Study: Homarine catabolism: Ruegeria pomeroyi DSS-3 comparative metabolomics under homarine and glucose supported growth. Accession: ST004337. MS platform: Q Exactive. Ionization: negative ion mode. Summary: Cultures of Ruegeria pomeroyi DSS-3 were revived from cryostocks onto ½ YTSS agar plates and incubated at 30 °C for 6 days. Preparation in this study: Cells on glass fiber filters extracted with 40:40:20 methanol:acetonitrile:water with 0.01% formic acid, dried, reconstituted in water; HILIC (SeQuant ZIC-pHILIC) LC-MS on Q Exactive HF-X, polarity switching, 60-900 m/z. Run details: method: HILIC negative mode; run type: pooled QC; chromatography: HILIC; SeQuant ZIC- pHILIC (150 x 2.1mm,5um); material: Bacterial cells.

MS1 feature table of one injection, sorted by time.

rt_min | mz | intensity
2.02 | 98.9477 | 3.2e5
2.02 | 135.0440 | 1.2e5
2.03 | 148.0695 | 1.1e5
2.04 | 96.9761 | 2.2e5
2.05 | 95.9788 | 3.2e5
2.05 | 150.0488 | 6.2e4
2.06 | 132.0555 | 3.3e5
2.06 | 145.0509 | 2.3e5
2.06 | 107.0431 | 2.1e5
2.06 | 136.0504 | 1.5e5
2.06 | 133.0508 | 1.5e5
2.06 | 163.0615 | 1.3e5
2.06 | 150.0662 | 1.1e5
2.06 | 159.0666 | 1.1e5
2.06 | 157.0509 | 1.1e5
2.06 | 122.0347 | 9.4e4
2.06 | 138.0661 | 9.3e4
2.06 | 146.0236 | 8.8e4
2.06 | 134.0712 | 7.8e4
2.06 | 61.0171 | 7.5e4
2.06 | 82.0478 | 7.1e4
2.06 | 135.0664 | 6.7e4
2.06 | 130.0399 | 1.4e5
2.07 | 98.9544 | 3.8e5
2.07 | 61.1154 | 6.1e4
2.09 | 96.9761 | 2.2e5
2.09 | 147.0665 | 1.0e5
2.09 | 66.0084 | 8.8e4
2.09 | 122.0346 | 7.0e4
2.10 | 185.0812 | 6.3e4
2.11 | 61.0165 | 1.1e5
2.11 | 115.0388 | 9.1e4
2.12 | 169.0077 | 2.6e5
2.12 | 168.0898 | 8.7e4
2.13 | 139.0913 | 6.2e4
2.13 | 166.0802 | 6.9e4
2.13 | 237.1240 | 2.9e5
2.13 | 162.9019 | 9.2e4
2.13 | 232.9241 | 7.1e4
2.18 | 102.0628 | 7.6e4
2.19 | 121.0283 | 1.8e5
2.19 | 61.0168 | 1.0e5
2.19 | 151.0914 | 9.1e4
2.19 | 164.8990 | 6.2e4
2.19 | 96.9761 | 2.4e5
2.19 | 103.0387 | 3.1e5
2.19 | 137.0756 | 9.1e4
2.20 | 203.0555 | 1.2e5
2.20 | 156.9955 | 6.8e4
2.21 | 109.0094 | 1.3e5
2.22 | 143.0703 | 6.7e4
2.22 | 136.0694 | 1.6e5
2.22 | 159.1017 | 8.8e4
2.23 | 137.0757 | 2.2e5
2.23 | 265.1291 | 2.0e5
2.23 | 312.1702 | 1.4e5
2.23 | 74.9895 | 1.1e5
2.23 | 61.0169 | 8.0e4
2.23 | 152.9852 | 7.1e4
2.23 | 92.0204 | 6.5e4
2.23 | 215.0993 | 1.9e5
2.23 | 245.0663 | 1.8e5
2.23 | 171.0234 | 1.1e5
2.23 | 173.0447 | 9.1e4
2.23 | 188.0920 | 3.9e5
2.23 | 129.0545 | 1.4e5
2.23 | 143.0338 | 1.4e5
2.23 | 117.0544 | 1.3e5
2.23 | 211.0275 | 8.0e4
2.24 | 92.0241 | 3.7e5
2.24 | 105.0445 | 3.6e5
2.24 | 135.0664 | 3.5e5
2.24 | 171.0666 | 3.4e5
2.24 | 124.0504 | 3.4e5
2.24 | 147.0665 | 3.3e5
2.24 | 131.0352 | 3.3e5
2.24 | 148.0505 | 3.3e5
2.24 | 130.0399 | 3.2e5
2.24 | 123.0551 | 2.9e5
2.24 | 136.0505 | 2.8e5
2.24 | 157.0508 | 2.6e5
2.24 | 68.0129 | 2.6e5
2.24 | 122.0347 | 2.6e5
2.24 | 150.0662 | 2.5e5
2.24 | 159.0666 | 2.5e5
2.24 | 175.0616 | 2.3e5
2.24 | 108.0554 | 2.2e5
2.24 | 146.0713 | 1.9e5
2.24 | 186.0776 | 1.9e5
2.24 | 66.0084 | 1.9e5
2.24 | 95.0237 | 1.8e5
2.24 | 111.0551 | 1.7e5
2.24 | 173.0821 | 1.7e5
2.24 | 202.0726 | 1.7e5
2.24 | 110.0347 | 1.7e5
2.24 | 177.0772 | 1.7e5
2.24 | 144.0556 | 1.6e5
2.24 | 138.0661 | 1.6e5
2.24 | 162.0664 | 1.5e5
2.24 | 200.0935 | 1.5e5
2.24 | 134.0712 | 1.5e5
2.24 | 149.0458 | 1.4e5
2.24 | 189.0768 | 1.4e5
2.24 | 160.0619 | 1.3e5
2.24 | 172.0619 | 1.3e5
2.24 | 198.0777 | 1.2e5
2.24 | 225.0887 | 1.2e5
2.24 | 108.0190 | 1.2e5
2.24 | 90.0084 | 1.2e5
2.24 | 190.0728 | 1.1e5
2.24 | 128.0341 | 1.1e5
2.24 | 174.0777 | 1.1e5
2.24 | 133.0395 | 1.0e5
2.24 | 96.0554 | 1.0e5
2.24 | 161.0459 | 1.0e5
2.24 | 161.0822 | 9.5e4
2.24 | 185.0819 | 9.4e4
2.24 | 160.0506 | 9.3e4
2.24 | 187.0607 | 9.3e4
2.24 | 119.0238 | 9.1e4
2.24 | 162.0775 | 9.0e4
2.24 | 191.0929 | 8.8e4
2.24 | 179.0565 | 8.8e4
2.24 | 135.0552 | 8.7e4
2.24 | 216.0885 | 8.6e4
2.24 | 112.0392 | 8.5e4
2.24 | 201.0764 | 8.3e4
2.24 | 104.0240 | 8.1e4
2.24 | 184.0619 | 7.7e4
2.24 | 215.1046 | 7.6e4
2.24 | 125.0344 | 7.0e4
2.24 | 203.0928 | 6.8e4
2.24 | 116.0242 | 6.7e4
2.24 | 158.0461 | 6.7e4
2.24 | 164.0819 | 6.7e4
2.24 | 99.0074 | 6.5e4
2.24 | 165.0771 | 6.2e4
2.24 | 149.0820 | 6.0e4
2.24 | 137.0345 | 6.0e4
2.24 | 94.0398 | 5.9e4
2.24 | 112.0503 | 5.9e4
2.24 | 431.2069 | 6.0e4
2.25 | 96.9588 | 2.5e5
2.25 | 140.0093 | 1.2e5
2.27 | 215.0555 | 8.8e4
2.27 | 121.0507 | 3.8e5
2.27 | 85.0282 | 2.0e5
2.27 | 135.0664 | 1.7e5
2.27 | 122.0347 | 1.7e5
2.27 | 66.0084 | 9.8e4
2.27 | 149.0457 | 6.6e4
2.29 | 102.0547 | 1.0e5
2.31 | 96.9761 | 2.6e5
2.31 | 61.0166 | 1.3e5
2.31 | 61.0005 | 1.2e5
2.31 | 194.9051 | 1.1e5
2.31 | 169.0973 | 7.7e4
2.32 | 61.0173 | 6.4e4
2.34 | 98.0234 | 8.8e4
2.36 | 61.0005 | 7.6e4
2.38 | 96.9761 | 2.6e5
2.39 | 96.9587 | 2.4e5
2.40 | 96.9588 | 2.7e5
2.41 | 66.0084 | 7.0e4
2.42 | 61.0168 | 1.2e5
2.47 | 61.1153 | 6.3e4
2.47 | 86.0234 | 1.6e5
2.48 | 96.9588 | 2.9e5
2.49 | 98.9477 | 4.0e5
2.51 | 61.1153 | 7.8e4
2.54 | 96.9761 | 2.8e5
2.54 | 61.0166 | 7.8e4
2.56 | 96.9835 | 8.5e4
2.56 | 98.9477 | 3.9e5
2.58 | 61.0166 | 7.7e4
2.59 | 61.1153 | 6.0e4
2.59 | 100.9843 | 6.9e4
2.60 | 130.0399 | 1.1e5
2.60 | 134.0348 | 8.4e4
2.61 | 124.9901 | 2.4e5
2.61 | 98.9477 | 4.1e5
2.62 | 96.9761 | 3.0e5
2.64 | 109.0394 | 4.0e5
2.64 | 110.0347 | 1.1e5
2.64 | 122.0346 | 7.2e4
2.65 | 91.0288 | 3.4e5
2.65 | 132.0555 | 3.0e5
2.65 | 107.0431 | 1.7e5
2.65 | 66.0084 | 6.8e4
2.65 | 108.0190 | 6.1e4
2.67 | 96.9761 | 3.3e5
2.70 | 61.0006 | 8.8e4
2.71 | 121.0283 | 7.7e4
2.75 | 111.0187 | 6.0e4
2.79 | 214.0796 | 8.4e4
2.79 | 98.9477 | 3.8e5
2.80 | 61.0166 | 1.3e5
2.80 | 91.0288 | 2.9e5
2.80 | 92.0241 | 2.1e5
2.80 | 118.0398 | 1.1e5
